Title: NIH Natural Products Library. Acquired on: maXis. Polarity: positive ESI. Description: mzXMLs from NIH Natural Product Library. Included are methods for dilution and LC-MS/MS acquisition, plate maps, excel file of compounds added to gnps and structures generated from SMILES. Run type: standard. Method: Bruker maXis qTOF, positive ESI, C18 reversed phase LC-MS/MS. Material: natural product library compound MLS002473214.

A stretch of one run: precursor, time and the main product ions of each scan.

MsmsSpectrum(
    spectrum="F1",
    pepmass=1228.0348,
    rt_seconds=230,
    ions=[
    (157.085, 138),
    (307.060, 1000),
    (308.062, 601),
    (309.049, 190),
    (348.074, 142),
    (444.915, 206),
    (511.099, 158),
    (721.973, 182),
    (908.692, 209),
    (915.327, 174)
]
)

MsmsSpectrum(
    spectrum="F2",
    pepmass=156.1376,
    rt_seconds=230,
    ions=[
    (97.978, 511),
    (103.319, 111),
    (147.870, 1000)
]
)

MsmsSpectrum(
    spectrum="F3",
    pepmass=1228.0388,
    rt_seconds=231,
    ions=[
    (134.999, 184),
    (243.946, 170),
    (292.047, 155),
    (307.058, 1000),
    (308.068, 166),
    (325.065, 218),
    (326.057, 177),
    (664.905, 151),
    (779.915, 155),
    (949.835, 188)
]
)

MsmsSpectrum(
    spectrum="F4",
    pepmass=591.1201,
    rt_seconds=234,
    ions=[
    (270.128, 142),
    (287.055, 120),
    (307.061, 1000),
    (309.053, 136),
    (325.066, 161),
    (326.910, 148),
    (444.005, 114),
    (448.959, 117),
    (449.955, 114),
    (461.943, 148)
]
)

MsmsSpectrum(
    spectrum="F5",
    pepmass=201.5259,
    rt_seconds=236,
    ions=[
    (101.950, 450),
    (138.971, 340),
    (144.018, 1000),
    (154.009, 370),
    (158.069, 460),
    (172.084, 450),
    (174.937, 290),
    (176.018, 520),
    (180.784, 160),
    (196.047, 400)
]
)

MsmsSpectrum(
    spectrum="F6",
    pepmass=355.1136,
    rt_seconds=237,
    ions=[
    (118.042, 111),
    (121.034, 151),
    (123.083, 109),
    (137.028, 129),
    (155.053, 109),
    (158.062, 111),
    (164.908, 127),
    (181.073, 224),
    (283.059, 1000),
    (284.063, 184)
]
)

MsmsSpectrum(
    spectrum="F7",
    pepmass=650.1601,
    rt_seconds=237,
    ions=[
    (213.104, 112),
    (360.722, 80),
    (364.121, 93),
    (366.099, 1000),
    (367.100, 208),
    (368.095, 250),
    (368.166, 87),
    (369.100, 104),
    (430.839, 87),
    (648.356, 187)
]
)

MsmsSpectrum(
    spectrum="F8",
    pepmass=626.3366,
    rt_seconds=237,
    ions=[
    (126.022, 414),
    (178.996, 475),
    (270.037, 444),
    (270.063, 505),
    (285.069, 1000),
    (337.101, 455),
    (570.283, 515),
    (611.027, 424),
    (626.340, 434),
    (626.345, 748)
]
)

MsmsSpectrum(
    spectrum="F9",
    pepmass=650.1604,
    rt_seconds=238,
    ions=[
    (133.091, 57),
    (234.118, 60),
    (359.057, 62),
    (366.098, 1000),
    (367.102, 231),
    (368.097, 506),
    (369.108, 78),
    (386.067, 62),
    (531.832, 68),
    (648.364, 135)
]
)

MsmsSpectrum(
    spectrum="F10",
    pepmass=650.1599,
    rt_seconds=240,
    ions=[
    (117.992, 189),
    (237.069, 207),
    (292.826, 207),
    (323.224, 203),
    (366.099, 1000),
    (367.106, 414),
    (368.098, 392),
    (369.099, 203),
    (372.885, 229),
    (648.355, 194)
]
)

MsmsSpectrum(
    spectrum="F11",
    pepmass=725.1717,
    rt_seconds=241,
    ions=[
    (131.074, 357),
    (366.098, 312),
    (368.095, 306),
    (381.707, 268),
    (382.075, 1000),
    (383.079, 376),
    (384.074, 280),
    (462.854, 306),
    (477.679, 338),
    (485.028, 325)
]
)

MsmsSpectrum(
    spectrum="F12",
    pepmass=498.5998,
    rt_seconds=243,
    ions=[
    (202.010, 455),
    (202.778, 701),
    (213.100, 506),
    (251.757, 520),
    (277.058, 506),
    (344.850, 455),
    (366.103, 1000),
    (388.420, 493),
    (398.150, 520),
    (412.486, 662)
]
)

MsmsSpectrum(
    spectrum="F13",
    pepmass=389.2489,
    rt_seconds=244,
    ions=[
    (140.101, 425),
    (152.113, 462),
    (177.060, 887),
    (190.923, 509),
    (203.070, 415),
    (204.078, 415),
    (222.173, 519),
    (264.868, 594),
    (331.010, 443),
    (389.254, 1000)
]
)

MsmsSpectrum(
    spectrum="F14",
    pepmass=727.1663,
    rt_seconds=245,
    ions=[
    (314.991, 558),
    (339.175, 487),
    (344.119, 345),
    (366.094, 611),
    (376.013, 336),
    (382.071, 1000),
    (384.076, 734),
    (471.942, 354),
    (519.235, 398),
    (640.702, 363)
]
)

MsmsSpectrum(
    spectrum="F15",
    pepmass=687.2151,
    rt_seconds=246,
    ions=[
    (189.107, 180),
    (217.098, 977),
    (218.101, 193),
    (235.110, 244),
    (236.112, 150),
    (344.119, 1000),
    (345.115, 270),
    (346.114, 350),
    (347.115, 187),
    (368.094, 161)
]
)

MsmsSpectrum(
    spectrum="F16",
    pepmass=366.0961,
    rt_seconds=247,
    ions=[
    (96.063, 121),
    (148.073, 146),
    (160.012, 129),
    (186.964, 143),
    (189.108, 135),
    (204.977, 143),
    (210.046, 148),
    (213.100, 256),
    (229.069, 146),
    (366.098, 1000)
]
)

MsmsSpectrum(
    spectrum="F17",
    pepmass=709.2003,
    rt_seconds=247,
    ions=[
    (213.102, 27),
    (366.100, 1000),
    (367.102, 210),
    (368.098, 297),
    (369.099, 58)
]
)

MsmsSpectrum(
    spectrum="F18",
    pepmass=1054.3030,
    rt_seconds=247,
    ions=[
    (155.182, 41),
    (356.396, 43),
    (364.831, 40),
    (366.099, 1000),
    (367.103, 354),
    (368.099, 303),
    (369.099, 63),
    (451.083, 41),
    (566.098, 43),
    (946.422, 41)
]
)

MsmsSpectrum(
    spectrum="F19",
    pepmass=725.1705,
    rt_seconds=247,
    ions=[
    (181.092, 188),
    (355.292, 184),
    (367.127, 193),
    (368.100, 239),
    (369.656, 201),
    (382.077, 1000),
    (383.083, 473),
    (384.075, 485),
    (460.131, 188),
    (477.010, 184)
]
)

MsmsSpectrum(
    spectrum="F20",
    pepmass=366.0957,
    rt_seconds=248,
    ions=[
    (132.048, 632),
    (169.020, 658),
    (174.960, 618),
    (175.037, 711),
    (190.109, 1000),
    (208.052, 566),
    (213.108, 632),
    (233.117, 592),
    (254.839, 566),
    (284.297, 671)
]
)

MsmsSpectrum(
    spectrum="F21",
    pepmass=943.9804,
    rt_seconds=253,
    ions=[
    (308.119, 452),
    (384.016, 441),
    (432.138, 1000),
    (483.863, 441),
    (553.567, 538),
    (588.148, 430),
    (623.101, 548),
    (810.836, 709),
    (855.160, 441),
    (943.983, 527)
]
)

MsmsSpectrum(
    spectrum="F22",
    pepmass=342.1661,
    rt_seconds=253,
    ions=[
    (135.043, 298),
    (145.061, 263),
    (146.062, 281),
    (153.057, 287),
    (167.123, 269),
    (177.055, 1000),
    (189.101, 298),
    (203.016, 304),
    (203.067, 725),
    (217.095, 456)
]
)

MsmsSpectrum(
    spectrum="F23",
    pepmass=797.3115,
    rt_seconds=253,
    ions=[
    (175.034, 128),
    (301.206, 120),
    (398.320, 115),
    (403.229, 118),
    (409.218, 112),
    (410.157, 1000),
    (411.162, 318),
    (482.096, 201),
    (634.048, 123),
    (652.040, 118)
]
)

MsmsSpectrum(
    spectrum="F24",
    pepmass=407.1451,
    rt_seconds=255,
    ions=[
    (96.091, 464),
    (116.056, 446),
    (140.109, 455),
    (167.130, 1000),
    (177.057, 491),
    (204.064, 491),
    (206.049, 646),
    (252.099, 446),
    (287.072, 473),
    (342.171, 491)
]
)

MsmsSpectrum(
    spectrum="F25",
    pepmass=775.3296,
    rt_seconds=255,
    ions=[
    (112.112, 111),
    (140.107, 289),
    (167.128, 137),
    (177.055, 124),
    (203.071, 187),
    (231.068, 82),
    (248.091, 177),
    (342.170, 1000),
    (343.174, 279),
    (370.166, 116)
]
)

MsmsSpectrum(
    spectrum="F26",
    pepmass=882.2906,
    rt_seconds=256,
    ions=[
    (212.068, 109),
    (410.160, 885),
    (411.158, 199),
    (412.175, 113),
    (413.173, 94),
    (432.140, 1000),
    (433.144, 326),
    (495.131, 222),
    (670.197, 109),
    (825.073, 128)
]
)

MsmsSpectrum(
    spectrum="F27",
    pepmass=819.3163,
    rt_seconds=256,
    ions=[
    (340.812, 222),
    (404.093, 172),
    (410.155, 180),
    (410.217, 190),
    (411.189, 201),
    (432.141, 1000),
    (433.150, 257),
    (433.292, 183),
    (434.120, 190),
    (613.210, 172)
]
)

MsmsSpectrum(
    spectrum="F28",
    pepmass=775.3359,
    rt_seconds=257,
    ions=[
    (140.106, 242),
    (167.131, 221),
    (170.966, 316),
    (177.056, 307),
    (203.073, 221),
    (248.092, 221),
    (342.171, 1000),
    (343.174, 736),
    (344.168, 229),
    (468.891, 268)
]
)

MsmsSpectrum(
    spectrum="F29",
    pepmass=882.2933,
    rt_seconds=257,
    ions=[
    (173.115, 400),
    (289.120, 565),
    (328.997, 348),
    (410.160, 461),
    (432.140, 913),
    (433.153, 1000),
    (465.810, 443),
    (596.427, 461),
    (623.052, 356),
    (835.349, 409)
]
)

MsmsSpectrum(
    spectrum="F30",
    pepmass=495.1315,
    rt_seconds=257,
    ions=[
    (158.964, 382),
    (199.037, 461),
    (201.090, 451),
    (266.029, 422),
    (279.159, 520),
    (360.817, 471),
    (384.762, 539),
    (391.116, 392),
    (432.132, 1000),
    (444.127, 402)
]
)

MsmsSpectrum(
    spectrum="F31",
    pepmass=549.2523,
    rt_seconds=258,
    ions=[
    (132.972, 733),
    (133.011, 750),
    (200.948, 800),
    (217.061, 767),
    (234.115, 733),
    (378.858, 1000),
    (422.077, 783),
    (426.114, 700),
    (430.154, 783),
    (480.123, 967)
]
)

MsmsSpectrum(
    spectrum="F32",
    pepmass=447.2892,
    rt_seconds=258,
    ions=[
    (156.958, 281),
    (167.139, 456),
    (195.081, 491),
    (266.920, 324),
    (273.094, 333),
    (304.893, 263),
    (351.099, 316),
    (352.882, 324),
    (376.877, 526),
    (447.293, 1000)
]
)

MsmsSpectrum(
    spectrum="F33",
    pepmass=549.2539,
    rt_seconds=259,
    ions=[
    (120.988, 152),
    (135.011, 138),
    (213.118, 260),
    (248.101, 186),
    (293.791, 230),
    (302.181, 145),
    (428.867, 141),
    (453.953, 160),
    (465.835, 164),
    (549.260, 1000)
]
)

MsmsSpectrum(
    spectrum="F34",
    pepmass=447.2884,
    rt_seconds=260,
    ions=[
    (120.887, 204),
    (149.026, 171),
    (199.150, 158),
    (206.033, 175),
    (225.149, 162),
    (317.890, 213),
    (389.245, 167),
    (390.911, 171),
    (429.180, 188),
    (447.291, 1000)
]
)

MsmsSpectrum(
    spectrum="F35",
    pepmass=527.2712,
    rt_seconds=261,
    ions=[
    (95.090, 275),
    (112.113, 270),
    (140.109, 479),
    (177.056, 1000),
    (203.072, 564),
    (204.073, 294),
    (248.093, 334),
    (249.090, 385),
    (342.173, 855),
    (343.174, 230)
]
)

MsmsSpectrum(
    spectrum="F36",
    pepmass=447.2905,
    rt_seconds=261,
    ions=[
    (182.089, 228),
    (232.255, 160),
    (267.040, 240),
    (268.923, 194),
    (312.090, 181),
    (316.869, 169),
    (333.012, 169),
    (411.145, 165),
    (443.778, 203),
    (447.290, 1000)
]
)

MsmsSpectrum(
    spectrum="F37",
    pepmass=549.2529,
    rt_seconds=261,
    ions=[
    (176.991, 456),
    (187.084, 360),
    (199.040, 351),
    (210.150, 324),
    (292.874, 281),
    (308.997, 324),
    (395.197, 281),
    (414.894, 298),
    (436.717, 290),
    (549.257, 1000)
]
)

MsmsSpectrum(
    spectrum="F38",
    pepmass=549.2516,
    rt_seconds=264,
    ions=[
    (141.926, 173),
    (204.961, 138),
    (206.971, 114),
    (248.086, 117),
    (326.388, 123),
    (361.123, 123),
    (373.213, 120),
    (386.102, 135),
    (479.030, 120),
    (549.259, 1000)
]
)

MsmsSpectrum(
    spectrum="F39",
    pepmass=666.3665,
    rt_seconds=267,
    ions=[
    (132.999, 396),
    (140.108, 839),
    (158.123, 396),
    (262.188, 335),
    (266.183, 416),
    (280.188, 1000),
    (297.217, 322),
    (343.178, 389),
    (467.241, 396),
    (481.270, 490)
]
)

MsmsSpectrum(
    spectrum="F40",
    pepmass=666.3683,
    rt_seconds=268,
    ions=[
    (110.093, 283),
    (112.112, 258),
    (140.109, 1000),
    (177.056, 474),
    (203.068, 273),
    (231.068, 330),
    (248.089, 335),
    (288.920, 263),
    (342.174, 964),
    (481.257, 278)
]
)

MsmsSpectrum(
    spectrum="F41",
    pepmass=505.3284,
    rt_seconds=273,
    ions=[
    (99.045, 732),
    (152.109, 661),
    (164.918, 875),
    (190.104, 786),
    (202.056, 857),
    (362.816, 965),
    (371.235, 1000),
    (409.162, 893),
    (410.024, 768),
    (418.824, 840)
]
)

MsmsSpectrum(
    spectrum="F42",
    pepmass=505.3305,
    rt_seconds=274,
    ions=[
    (124.118, 116),
    (158.811, 116),
    (169.090, 110),
    (199.124, 99),
    (390.235, 108),
    (412.834, 126),
    (459.828, 102),
    (492.699, 110),
    (493.892, 148),
    (505.334, 1000)
]
)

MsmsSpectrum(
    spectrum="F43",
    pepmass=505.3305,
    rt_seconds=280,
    ions=[
    (114.101, 420),
    (138.027, 427),
    (192.022, 371),
    (253.003, 315),
    (330.142, 441),
    (398.436, 329),
    (453.100, 329),
    (465.849, 336),
    (503.326, 552),
    (505.327, 1000)
]
)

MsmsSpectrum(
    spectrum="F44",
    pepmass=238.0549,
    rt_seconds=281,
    ions=[
    (104.037, 395),
    (112.008, 329),
    (122.998, 335),
    (124.997, 1000),
    (136.930, 303),
    (174.879, 309),
    (184.028, 316),
    (192.022, 888),
    (192.922, 335),
    (194.022, 441)
]
)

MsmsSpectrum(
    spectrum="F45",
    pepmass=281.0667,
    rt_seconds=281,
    ions=[
    (123.000, 1000),
    (124.001, 149),
    (124.998, 311),
    (130.064, 137),
    (140.021, 215),
    (164.027, 182),
    (180.019, 137),
    (192.022, 998),
    (193.027, 327),
    (194.019, 182)
]
)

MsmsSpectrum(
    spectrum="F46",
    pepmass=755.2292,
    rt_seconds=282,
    ions=[
    (116.071, 1000),
    (123.001, 73),
    (192.021, 852),
    (193.063, 87),
    (194.020, 284),
    (236.065, 121),
    (237.065, 80),
    (262.996, 80),
    (263.056, 245),
    (264.055, 84)
]
)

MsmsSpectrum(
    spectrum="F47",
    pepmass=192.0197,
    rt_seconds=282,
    ions=[
    (98.984, 129),
    (102.990, 164),
    (117.071, 126),
    (123.001, 1000),
    (124.010, 132),
    (124.994, 195),
    (137.058, 109),
    (142.988, 106),
    (161.074, 118),
    (180.073, 121)
]
)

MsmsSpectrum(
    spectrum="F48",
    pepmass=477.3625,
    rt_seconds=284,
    ions=[
    (191.005, 294),
    (226.945, 316),
    (250.177, 1000),
    (251.176, 338),
    (301.079, 287),
    (303.872, 294),
    (303.986, 375),
    (346.909, 346),
    (353.060, 353),
    (434.084, 287)
]
)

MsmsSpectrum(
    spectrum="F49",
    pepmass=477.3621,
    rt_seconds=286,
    ions=[
    (158.931, 155),
    (176.917, 152),
    (181.062, 113),
    (237.168, 146),
    (250.180, 1000),
    (251.181, 140),
    (282.893, 113),
    (303.872, 149),
    (405.106, 149),
    (414.805, 122)
]
)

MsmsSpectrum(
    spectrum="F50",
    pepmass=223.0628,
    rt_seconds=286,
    ions=[
    (119.956, 786),
    (120.083, 821),
    (120.959, 1000),
    (128.065, 679),
    (131.005, 893),
    (192.002, 714),
    (196.987, 804),
    (207.046, 982),
    (207.094, 821),
    (209.041, 857)
]
)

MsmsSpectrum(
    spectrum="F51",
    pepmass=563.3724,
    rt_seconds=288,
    ions=[
    (158.816, 55),
    (206.062, 59),
    (218.786, 64),
    (228.028, 62),
    (251.053, 58),
    (342.198, 61),
    (428.084, 64),
    (492.111, 77),
    (553.599, 60),
    (563.378, 1000)
]
)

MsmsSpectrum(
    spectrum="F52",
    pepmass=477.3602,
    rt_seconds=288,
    ions=[
    (113.082, 123),
    (132.999, 130),
    (140.106, 165),
    (140.918, 118),
    (203.073, 130),
    (250.180, 1000),
    (251.188, 339),
    (268.107, 132),
    (390.141, 232),
    (446.121, 116)
]
)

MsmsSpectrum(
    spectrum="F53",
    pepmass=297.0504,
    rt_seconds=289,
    ions=[
    (113.093, 384),
    (132.060, 414),
    (141.014, 654),
    (161.030, 406),
    (161.059, 617),
    (168.074, 398),
    (225.029, 1000),
    (227.029, 384),
    (229.066, 398),
    (282.976, 391)
]
)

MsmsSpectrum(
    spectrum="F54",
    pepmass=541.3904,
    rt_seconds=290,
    ions=[
    (173.993, 358),
    (214.083, 381),
    (217.093, 388),
    (250.088, 1000),
    (255.911, 336),
    (266.074, 388),
    (342.246, 358),
    (439.532, 396),
    (458.129, 545),
    (480.114, 567)
]
)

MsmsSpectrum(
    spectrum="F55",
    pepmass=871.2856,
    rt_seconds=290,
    ions=[
    (95.084, 80),
    (138.128, 68),
    (140.107, 131),
    (167.133, 86),
    (225.031, 96),
    (251.051, 126),
    (390.146, 1000),
    (391.152, 293),
    (392.148, 240),
    (418.143, 66)
]
)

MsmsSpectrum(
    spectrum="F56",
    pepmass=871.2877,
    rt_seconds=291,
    ions=[
    (140.108, 254),
    (167.131, 109),
    (194.118, 93),
    (225.032, 169),
    (251.046, 164),
    (296.069, 109),
    (390.148, 1000),
    (391.152, 305),
    (392.144, 407),
    (418.143, 120)
]
)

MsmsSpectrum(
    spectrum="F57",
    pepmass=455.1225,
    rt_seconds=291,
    ions=[
    (140.111, 444),
    (167.133, 1000),
    (206.050, 413),
    (217.079, 418),
    (225.033, 975),
    (227.031, 367),
    (251.052, 633),
    (296.069, 505),
    (391.151, 373),
    (392.148, 393)
]
)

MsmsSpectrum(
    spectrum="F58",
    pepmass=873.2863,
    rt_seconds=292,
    ions=[
    (138.130, 181),
    (140.108, 252),
    (167.134, 152),
    (194.114, 176),
    (225.027, 167),
    (227.027, 154),
    (252.046, 212),
    (390.147, 1000),
    (391.147, 386),
    (392.147, 239)
]
)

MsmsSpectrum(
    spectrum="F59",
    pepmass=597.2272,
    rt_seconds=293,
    ions=[
    (124.081, 724),
    (166.121, 845),
    (289.170, 759),
    (295.126, 776),
    (320.903, 879),
    (329.190, 965),
    (430.087, 707),
    (432.075, 724),
    (510.129, 1000),
    (511.162, 879)
]
)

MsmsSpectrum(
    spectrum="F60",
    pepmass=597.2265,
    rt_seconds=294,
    ions=[
    (250.177, 446),
    (266.991, 436),
    (275.110, 376),
    (279.122, 436),
    (302.177, 525),
    (347.216, 446),
    (392.857, 505),
    (408.473, 416),
    (458.122, 396),
    (597.235, 1000)
]
)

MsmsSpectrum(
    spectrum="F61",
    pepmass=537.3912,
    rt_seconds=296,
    ions=[
    (250.179, 1000),
    (330.851, 544),
    (372.021, 400),
    (378.889, 344),
    (388.836, 522),
    (426.960, 378),
    (428.858, 478),
    (513.275, 544),
    (521.773, 367),
    (537.390, 344)
]
)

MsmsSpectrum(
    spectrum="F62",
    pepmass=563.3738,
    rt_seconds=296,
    ions=[
    (189.002, 359),
    (202.129, 374),
    (210.190, 374),
    (226.959, 412),
    (279.154, 344),
    (292.932, 656),
    (367.127, 344),
    (561.301, 336),
    (561.371, 908),
    (563.373, 1000)
]
)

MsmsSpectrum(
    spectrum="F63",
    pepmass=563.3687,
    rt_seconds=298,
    ions=[
    (190.128, 230),
    (202.058, 200),
    (219.086, 225),
    (237.968, 235),
    (292.908, 185),
    (335.202, 240),
    (400.946, 185),
    (481.113, 225),
    (561.362, 410),
    (563.375, 1000)
]
)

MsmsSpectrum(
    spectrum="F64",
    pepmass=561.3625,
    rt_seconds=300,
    ions=[
    (128.954, 559),
    (261.101, 1000),
    (278.936, 593),
    (288.987, 796),
    (328.120, 559),
    (344.843, 491),
    (370.812, 559),
    (533.081, 508),
    (536.787, 779),
    (558.330, 593)
]
)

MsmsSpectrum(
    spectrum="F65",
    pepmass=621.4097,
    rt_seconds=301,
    ions=[
    (96.106, 816),
    (158.959, 1000),
    (218.042, 883),
    (314.206, 633),
    (363.373, 883),
    (381.081, 767),
    (408.827, 750),
    (462.854, 816),
    (473.292, 716),
    (489.531, 683)
]
)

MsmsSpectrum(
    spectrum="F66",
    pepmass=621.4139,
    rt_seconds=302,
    ions=[
    (95.081, 63),
    (298.903, 58),
    (302.932, 61),
    (311.229, 63),
    (330.193, 55),
    (332.039, 57),
    (400.249, 55),
    (504.851, 71),
    (558.307, 57),
    (621.419, 1000)
]
)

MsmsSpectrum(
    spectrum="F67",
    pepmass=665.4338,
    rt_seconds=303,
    ions=[
    (172.819, 405),
    (232.890, 286),
    (260.896, 286),
    (284.136, 317),
    (380.771, 405),
    (468.856, 294),
    (537.419, 333),
    (619.841, 428),
    (663.423, 310),
    (665.439, 1000)
]
)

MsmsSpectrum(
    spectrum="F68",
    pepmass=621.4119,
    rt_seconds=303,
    ions=[
    (218.760, 16),
    (279.958, 17),
    (321.213, 16),
    (445.764, 16),
    (476.228, 16),
    (505.111, 17),
    (518.696, 16),
    (527.148, 16),
    (612.146, 17),
    (621.420, 1000)
]
)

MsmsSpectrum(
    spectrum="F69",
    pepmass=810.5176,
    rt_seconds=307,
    ions=[
    (175.037, 292),
    (195.854, 278),
    (219.098, 211),
    (298.119, 230),
    (344.141, 306),
    (373.242, 254),
    (397.094, 191),
    (537.393, 1000),
    (538.399, 498),
    (539.446, 278)
]
)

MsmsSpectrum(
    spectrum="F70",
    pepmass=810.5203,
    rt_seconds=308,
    ions=[
    (297.135, 177),
    (322.863, 169),
    (369.203, 207),
    (407.870, 173),
    (419.769, 215),
    (431.475, 169),
    (537.395, 1000),
    (538.401, 1000),
    (539.396, 257),
    (669.491, 240)
]
)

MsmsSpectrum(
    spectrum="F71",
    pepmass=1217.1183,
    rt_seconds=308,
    ions=[
    (226.956, 303),
    (243.937, 377),
    (289.705, 287),
    (296.128, 1000),
    (297.134, 312),
    (702.221, 336),
    (731.087, 295),
    (806.806, 410),
    (944.001, 582),
    (1086.651, 312)
]
)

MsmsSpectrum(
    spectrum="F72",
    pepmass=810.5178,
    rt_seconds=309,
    ions=[
    (226.966, 194),
    (305.912, 194),
    (401.836, 232),
    (441.881, 213),
    (461.011, 194),
    (501.931, 199),
    (534.001, 199),
    (537.395, 1000),
    (539.402, 502),
    (769.088, 213)
]
)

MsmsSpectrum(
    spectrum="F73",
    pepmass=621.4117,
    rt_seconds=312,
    ions=[
    (275.120, 504),
    (295.999, 398),
    (351.177, 407),
    (388.887, 345),
    (406.052, 354),
    (537.387, 389),
    (538.425, 442),
    (543.155, 345),
    (619.401, 699),
    (621.419, 1000)
]
)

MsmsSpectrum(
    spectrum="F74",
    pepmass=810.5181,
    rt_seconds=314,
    ions=[
    (363.878, 111),
    (367.425, 139),
    (389.916, 101),
    (418.820, 106),
    (518.845, 136),
    (526.329, 101),
    (537.394, 1000),
    (538.399, 139),
    (539.395, 103),
    (541.218, 113)
]
)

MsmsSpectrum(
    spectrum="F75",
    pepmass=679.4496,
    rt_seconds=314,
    ions=[
    (173.075, 682),
    (259.028, 757),
    (291.935, 727),
    (408.313, 1000),
    (483.128, 757),
    (499.797, 682),
    (528.656, 773),
    (529.036, 697),
    (564.739, 682),
    (619.915, 712)
]
)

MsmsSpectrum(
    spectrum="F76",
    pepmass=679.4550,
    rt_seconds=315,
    ions=[
    (161.172, 157),
    (249.184, 143),
    (309.032, 154),
    (329.173, 146),
    (404.189, 196),
    (440.986, 157),
    (464.723, 154),
    (473.942, 146),
    (588.742, 157),
    (679.459, 1000)
]
)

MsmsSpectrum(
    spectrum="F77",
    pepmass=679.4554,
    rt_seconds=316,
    ions=[
    (110.038, 32),
    (274.883, 49),
    (342.887, 33),
    (409.168, 51),
    (492.854, 34),
    (600.755, 32),
    (616.229, 35),
    (644.784, 40),
    (677.601, 39),
    (679.461, 1000)
]
)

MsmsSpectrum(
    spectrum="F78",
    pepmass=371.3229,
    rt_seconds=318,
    ions=[
    (109.068, 148),
    (109.101, 159),
    (183.079, 159),
    (210.916, 144),
    (211.072, 144),
    (212.950, 167),
    (262.845, 196),
    (268.267, 1000),
    (303.095, 152),
    (354.895, 174)
]
)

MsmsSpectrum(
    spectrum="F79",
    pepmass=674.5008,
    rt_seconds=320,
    ions=[
    (116.078, 854),
    (175.029, 836),
    (175.145, 1000),
    (261.176, 854),
    (334.842, 764),
    (373.051, 764),
    (437.187, 782),
    (507.004, 746),
    (520.874, 800),
    (562.916, 782)
]
)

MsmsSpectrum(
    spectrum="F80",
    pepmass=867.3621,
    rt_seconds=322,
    ions=[
    (147.903, 29),
    (336.055, 28),
    (403.773, 25),
    (420.732, 25),
    (425.276, 36),
    (452.220, 28),
    (453.169, 1000),
    (454.173, 294),
    (455.169, 143),
    (456.174, 50)
]
)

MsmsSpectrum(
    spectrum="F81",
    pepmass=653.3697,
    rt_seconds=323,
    ions=[
    (146.978, 194),
    (303.111, 186),
    (348.939, 182),
    (422.874, 166),
    (432.845, 186),
    (437.196, 1000),
    (437.247, 245),
    (438.193, 553),
    (565.141, 186),
    (650.440, 166)
]
)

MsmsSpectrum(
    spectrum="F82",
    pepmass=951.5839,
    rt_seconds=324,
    ions=[
    (107.967, 158),
    (277.874, 120),
    (325.950, 120),
    (401.437, 180),
    (435.769, 136),
    (437.195, 1000),
    (438.204, 566),
    (516.821, 120),
    (537.396, 177),
    (700.077, 130)
]
)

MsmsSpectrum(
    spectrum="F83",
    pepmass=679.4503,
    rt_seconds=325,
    ions=[
    (261.124, 218),
    (362.846, 224),
    (371.173, 236),
    (402.802, 236),
    (438.182, 224),
    (463.720, 264),
    (515.333, 270),
    (577.783, 213),
    (677.446, 638),
    (679.453, 1000)
]
)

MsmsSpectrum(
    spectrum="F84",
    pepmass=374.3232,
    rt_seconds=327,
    ions=[
    (123.118, 290),
    (170.121, 258),
    (244.188, 297),
    (254.090, 232),
    (255.234, 1000),
    (256.233, 206),
    (258.244, 194),
    (269.262, 277),
    (282.277, 323),
    (310.170, 303)
]
)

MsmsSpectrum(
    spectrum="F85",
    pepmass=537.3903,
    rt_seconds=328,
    ions=[
    (252.877, 717),
    (269.988, 1000),
    (276.049, 698),
    (279.172, 717),
    (368.662, 906),
    (369.193, 698),
    (370.970, 773),
    (383.868, 660),
    (456.846, 660),
    (491.811, 962)
]
)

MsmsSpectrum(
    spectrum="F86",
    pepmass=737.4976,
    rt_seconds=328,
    ions=[
    (135.002, 139),
    (234.902, 164),
    (375.835, 164),
    (436.863, 186),
    (442.132, 237),
    (606.878, 172),
    (618.044, 212),
    (679.446, 146),
    (700.778, 172),
    (737.503, 1000)
]
)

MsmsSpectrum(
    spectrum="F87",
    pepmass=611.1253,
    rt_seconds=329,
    ions=[
    (200.954, 119),
    (239.118, 142),
    (295.024, 172),
    (325.060, 140),
    (326.075, 119),
    (338.746, 128),
    (351.173, 131),
    (532.020, 131),
    (595.163, 125),
    (611.127, 1000)
]
)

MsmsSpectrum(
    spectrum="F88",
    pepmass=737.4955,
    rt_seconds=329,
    ions=[
    (151.116, 62),
    (258.999, 62),
    (292.006, 71),
    (311.110, 86),
    (348.096, 77),
    (493.861, 62),
    (497.908, 64),
    (557.160, 69),
    (595.159, 112),
    (737.503, 1000)
]
)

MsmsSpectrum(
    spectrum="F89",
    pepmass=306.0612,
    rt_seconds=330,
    ions=[
    (129.001, 483),
    (168.993, 472),
    (173.024, 1000),
    (187.009, 995),
    (240.979, 594),
    (243.996, 439),
    (258.989, 661),
    (267.017, 444),
    (277.003, 645),
    (295.013, 550)
]
)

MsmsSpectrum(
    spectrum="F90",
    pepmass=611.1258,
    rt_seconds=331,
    ions=[
    (107.971, 311),
    (242.986, 277),
    (258.980, 284),
    (263.012, 358),
    (276.743, 297),
    (342.010, 406),
    (410.334, 284),
    (511.251, 277),
    (536.275, 324),
    (611.125, 1000)
]
)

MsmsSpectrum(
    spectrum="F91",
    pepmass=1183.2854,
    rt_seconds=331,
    ions=[
    (595.160, 34),
    (611.132, 1000),
    (612.134, 433),
    (613.134, 137),
    (614.139, 39)
]
)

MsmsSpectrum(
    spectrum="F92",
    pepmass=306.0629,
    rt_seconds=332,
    ions=[
    (184.994, 336),
    (201.020, 375),
    (212.236, 264),
    (230.995, 276),
    (240.979, 1000),
    (243.004, 282),
    (249.004, 267),
    (258.993, 450),
    (277.005, 763),
    (295.017, 483)
]
)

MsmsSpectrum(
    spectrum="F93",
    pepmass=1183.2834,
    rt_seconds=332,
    ions=[
    (452.546, 39),
    (477.053, 35),
    (491.833, 37),
    (537.082, 37),
    (595.159, 57),
    (596.172, 65),
    (611.132, 1000),
    (612.136, 359),
    (613.135, 178),
    (614.118, 64)
]
)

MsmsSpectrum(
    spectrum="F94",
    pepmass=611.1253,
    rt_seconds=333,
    ions=[
    (199.029, 102),
    (240.980, 116),
    (268.000, 104),
    (279.126, 139),
    (307.026, 97),
    (359.996, 109),
    (397.443, 125),
    (442.500, 104),
    (535.280, 120),
    (611.131, 1000)
]
)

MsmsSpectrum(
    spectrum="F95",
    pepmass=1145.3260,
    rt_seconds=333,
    ions=[
    (201.021, 276),
    (203.036, 643),
    (204.040, 422),
    (241.088, 286),
    (269.080, 1000),
    (270.082, 296),
    (287.089, 397),
    (309.073, 256),
    (596.149, 256),
    (598.185, 251)
]
)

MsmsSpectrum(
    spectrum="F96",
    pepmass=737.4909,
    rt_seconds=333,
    ions=[
    (120.983, 706),
    (130.050, 662),
    (224.004, 735),
    (270.983, 749),
    (381.128, 794),
    (484.008, 720),
    (517.164, 632),
    (551.405, 647),
    (595.153, 1000),
    (703.862, 647)
]
)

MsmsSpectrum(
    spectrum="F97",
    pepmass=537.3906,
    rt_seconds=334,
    ions=[
    (264.036, 390),
    (274.065, 291),
    (309.126, 255),
    (313.378, 262),
    (321.909, 362),
    (369.195, 284),
    (401.197, 291),
    (423.681, 347),
    (443.791, 262),
    (537.396, 1000)
]
)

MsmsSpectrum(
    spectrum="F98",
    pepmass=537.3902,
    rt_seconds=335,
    ions=[
    (138.961, 172),
    (217.102, 164),
    (241.061, 225),
    (258.977, 172),
    (308.053, 221),
    (371.207, 176),
    (533.007, 156),
    (534.295, 168),
    (535.308, 213),
    (537.397, 1000)
]
)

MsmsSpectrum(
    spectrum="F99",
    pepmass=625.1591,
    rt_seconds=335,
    ions=[
    (128.954, 518),
    (224.009, 857),
    (270.253, 420),
    (307.058, 679),
    (309.066, 473),
    (339.085, 455),
    (355.097, 554),
    (464.977, 455),
    (531.795, 420),
    (625.167, 1000)
]
)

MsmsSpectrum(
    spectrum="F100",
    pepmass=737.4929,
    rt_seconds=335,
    ions=[
    (128.954, 197),
    (154.101, 281),
    (239.931, 241),
    (268.962, 172),
    (298.841, 172),
    (337.103, 207),
    (400.233, 227),
    (497.731, 177),
    (537.402, 217),
    (737.503, 1000)
]
)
